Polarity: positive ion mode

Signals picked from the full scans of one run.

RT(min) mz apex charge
5.03 159.969 6.6e0 -
5.04 158.014 1.0e1 -
5.05 128.956 3.9e1 -
5.06 655.193 4.1e1 -
5.06 111.989 1.7e1 -
5.07 201.015 2.3e1 -
5.07 112.963 1.4e1 -
5.08 130.970 3.0e1 -
5.09 177.058 1.2e1 -
5.10 155.008 3.6e1 -
5.10 447.194 2.2e1 -
5.10 142.967 1.5e1 -
5.11 112.969 1.1e1 -
5.12 481.138 7.1e0 -
5.12 112.020 1.8e1 -
5.13 595.177 4.4e1 -
5.13 787.222 2.9e1 -
5.13 149.959 5.3e0 -
5.14 112.017 2.1e1 -
5.14 110.023 1.4e1 -
5.14 115.964 1.3e1 -
5.15 100.512 1.3e1 -
5.17 800.170 2.8e1 -
5.19 130.972 4.0e1 -
5.19 111.988 2.0e1 -
5.19 147.048 6.1e0 -
5.20 433.123 3.6e1 -
5.22 357.142 1.9e1 -
5.23 102.096 2.6e1 -
5.23 263.977 2.2e1 -
5.23 463.125 1.3e1 -
5.23 123.042 7.5e0 -
5.25 857.176 1.7e1 -
5.25 142.965 1.2e1 -
5.28 163.045 1.4e1 -
5.28 172.000 6.3e0 -
5.29 525.129 4.3e1 -
5.29 496.968 1.8e1 -
5.29 401.160 1.4e1 -
5.29 747.248 5.1e0 -
5.29 830.202 4.5e1 -
5.29 1530.314 2.9e1 -
5.29 1023.213 9.5e0 -
5.29 100.513 8.1e0 -
5.30 130.968 2.7e1 -
5.30 590.085 2.2e1 -
5.30 636.041 1.5e1 -
5.31 1038.669 9.1e0 -
5.31 999.283 8.6e0 -
5.33 185.989 2.3e1 -
5.33 799.197 1.0e1 -
5.34 845.225 4.3e1 1
5.34 191.154 8.1e0 -
5.34 351.079 2.2e1 -
5.34 112.020 1.7e1 -
5.34 115.968 1.1e1 -
5.35 100.509 1.0e1 -
5.35 241.891 7.1e0 -
5.37 145.935 1.0e1 -
5.39 142.966 1.3e1 -
5.39 169.981 1.2e1 -
5.39 111.526 6.1e0 -
5.40 155.000 4.1e1 -
5.40 130.971 3.5e1 -
5.40 185.989 1.6e1 -
5.41 182.991 2.2e1 -
5.42 110.022 1.9e1 -
5.43 801.261 7.1e0 -
5.44 520.239 4.1e1 -
5.44 111.986 1.5e1 -
5.45 102.095 2.5e1 -
5.47 521.248 7.9e0 -
5.48 115.970 1.1e1 -
5.48 258.890 5.1e0 -
5.48 157.002 4.2e0 -
5.48 153.009 4.1e0 -
5.49 112.019 1.9e1 -
5.51 331.092 4.4e1 -
5.51 759.210 3.8e1 -
5.51 672.201 1.1e1 -
5.52 790.141 2.0e1 -
5.52 775.199 1.6e1 -
5.52 517.162 1.5e1 -
5.53 771.222 2.6e1 -
5.53 722.216 1.2e1 -
5.53 130.011 7.1e0 -
5.54 715.206 2.3e1 -
5.54 158.009 1.1e1 -
5.55 127.043 7.1e0 -
5.56 155.008 3.8e1 -
5.56 185.989 1.8e1 -
5.57 433.246 1.5e1 -
5.58 186.961 3.1e1 -
5.60 209.096 6.0e0 -
5.62 107.071 8.5e0 -
5.62 218.005 6.1e0 -
5.62 158.006 1.1e1 -
5.64 111.522 8.1e0 -
5.64 303.895 8.1e0 -
5.65 599.313 3.6e1 -
